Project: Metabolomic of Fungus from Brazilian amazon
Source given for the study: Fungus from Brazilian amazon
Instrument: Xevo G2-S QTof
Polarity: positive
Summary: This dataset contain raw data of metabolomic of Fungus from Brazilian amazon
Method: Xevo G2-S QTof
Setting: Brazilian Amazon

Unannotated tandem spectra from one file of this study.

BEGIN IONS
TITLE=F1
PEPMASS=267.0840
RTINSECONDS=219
102.0169 298
102.0371 113
110.0240 152
111.0234 200
120.0271 999
123.0833 250
125.9897 226
127.0792 252
128.9551 182
130.0087 205
141.9613 200
143.0416 208
158.0103 110
205.0738 137
END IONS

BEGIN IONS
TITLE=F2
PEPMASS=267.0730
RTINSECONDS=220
102.0347 655
102.0388 214
163.0599 492
175.0607 999
176.0680 250
177.0751 168
191.0559 759
193.0728 316
205.0680 694
206.0756 281
219.0478 423
234.0328 165
249.0578 249
267.0717 864
END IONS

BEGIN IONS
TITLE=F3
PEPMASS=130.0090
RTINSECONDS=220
102.0116 133
102.0177 272
103.0551 79
105.0733 223
109.0539 52
111.0206 109
112.9543 81
113.9597 156
113.9704 105
120.0203 68
120.0259 307
120.0345 52
123.0268 41
130.0112 999
END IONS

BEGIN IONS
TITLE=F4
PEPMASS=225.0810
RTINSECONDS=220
105.0355 551
105.0726 350
113.0256 719
119.0530 337
120.0259 368
131.0522 624
147.0473 903
148.0540 389
149.0624 330
163.0784 999
175.0428 586
179.0741 355
207.0699 904
225.0803 895
END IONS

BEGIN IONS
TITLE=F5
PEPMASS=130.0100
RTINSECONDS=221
101.0835 40
102.0154 414
105.0579 40
105.0734 65
109.0693 45
111.0252 45
113.9640 272
114.9730 40
115.9619 45
115.9672 38
120.0252 384
120.0327 136
126.9734 42
130.0101 999
END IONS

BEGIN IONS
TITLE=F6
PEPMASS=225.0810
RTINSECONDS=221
103.0566 729
105.0359 999
105.0706 170
107.0523 203
108.0585 461
113.0272 500
115.0560 424
118.0648 212
119.0500 686
120.0582 415
123.0827 190
131.0504 252
133.0296 170
147.0486 264
END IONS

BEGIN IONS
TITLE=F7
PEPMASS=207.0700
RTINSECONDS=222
105.0356 15
115.0576 13
123.0817 16
131.0499 18
135.0801 20
147.0457 72
148.0532 13
149.0612 13
151.0749 23
163.0781 170
175.0412 87
177.0569 52
179.0743 81
207.0685 999
END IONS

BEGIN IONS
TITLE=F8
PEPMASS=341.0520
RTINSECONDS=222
163.0760 84
177.0555 52
202.0826 74
202.0906 147
207.0669 441
219.0284 72
251.0497 143
251.0598 95
263.0282 89
267.0485 122
277.0335 59
295.0427 999
296.0479 193
341.0480 77
END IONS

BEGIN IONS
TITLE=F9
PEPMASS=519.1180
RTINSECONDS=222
207.0667 525
219.0241 99
251.0479 155
251.0580 123
267.0479 714
281.0657 147
295.0426 999
296.0478 138
313.0544 95
455.0981 108
473.1079 646
474.1110 133
491.1190 94
519.1136 89
END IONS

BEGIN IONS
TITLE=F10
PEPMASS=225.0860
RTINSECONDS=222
103.0554 988
105.0343 999
105.0706 275
107.0487 408
108.0583 686
109.0669 385
113.0249 490
115.0546 590
119.0506 934
120.0575 512
121.0660 277
123.0805 468
131.0488 396
147.0441 661
END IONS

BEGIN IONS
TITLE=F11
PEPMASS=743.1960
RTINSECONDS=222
225.0799 202
519.1150 420
520.1177 110
697.1812 999
698.1839 415
699.1865 109
726.1343 57
END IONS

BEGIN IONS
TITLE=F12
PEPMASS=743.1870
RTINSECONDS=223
207.0675 127
295.0432 39
473.1086 293
474.1109 85
491.1199 64
519.1151 752
520.1186 201
521.1224 31
697.1813 999
698.1844 392
699.1866 100
END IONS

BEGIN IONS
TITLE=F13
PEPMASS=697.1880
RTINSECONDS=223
163.0777 118
175.0439 76
207.0686 650
208.0717 100
241.0679 94
267.0488 698
281.0649 410
299.0811 126
397.0938 185
473.1102 999
474.1118 227
491.1052 78
491.1210 78
697.1821 624
END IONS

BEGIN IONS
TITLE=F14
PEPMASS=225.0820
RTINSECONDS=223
105.0355 548
105.0718 339
113.0255 470
119.0513 289
131.0515 496
135.0829 295
147.0468 851
148.0534 310
151.0779 239
163.0785 782
175.0421 482
179.0735 264
207.0693 753
225.0806 999
END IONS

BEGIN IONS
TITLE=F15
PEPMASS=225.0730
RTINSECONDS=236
102.0123 12
113.9609 12
120.0204 23
137.0922 13
154.1561 11
163.0726 13
163.1453 15
173.1263 11
182.1502 36
191.1405 20
199.1767 49
207.0605 66
209.1505 18
225.0718 999
END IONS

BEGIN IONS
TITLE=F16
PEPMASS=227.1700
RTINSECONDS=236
107.0838 108
109.1007 175
114.0891 507
121.1011 235
133.1007 119
137.0902 108
137.0998 160
149.1331 119
154.1588 999
155.1575 92
173.1328 110
182.1475 175
182.1570 96
199.1768 171
END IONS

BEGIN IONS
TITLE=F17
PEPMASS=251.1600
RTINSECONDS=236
105.0666 99
105.0737 204
107.0848 336
111.0789 135
121.0652 63
121.1000 228
123.0798 999
133.0994 77
135.0763 54
136.0798 66
139.1053 84
149.0278 65
151.1108 63
196.7784 74
END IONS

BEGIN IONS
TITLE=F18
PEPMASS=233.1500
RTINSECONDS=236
145.0979 34
147.1169 32
173.1315 30
177.0829 38
177.0942 59
189.0880 29
189.1247 45
191.1086 38
191.1420 147
193.0494 34
215.1402 76
216.0668 31
217.0807 51
233.1532 999
END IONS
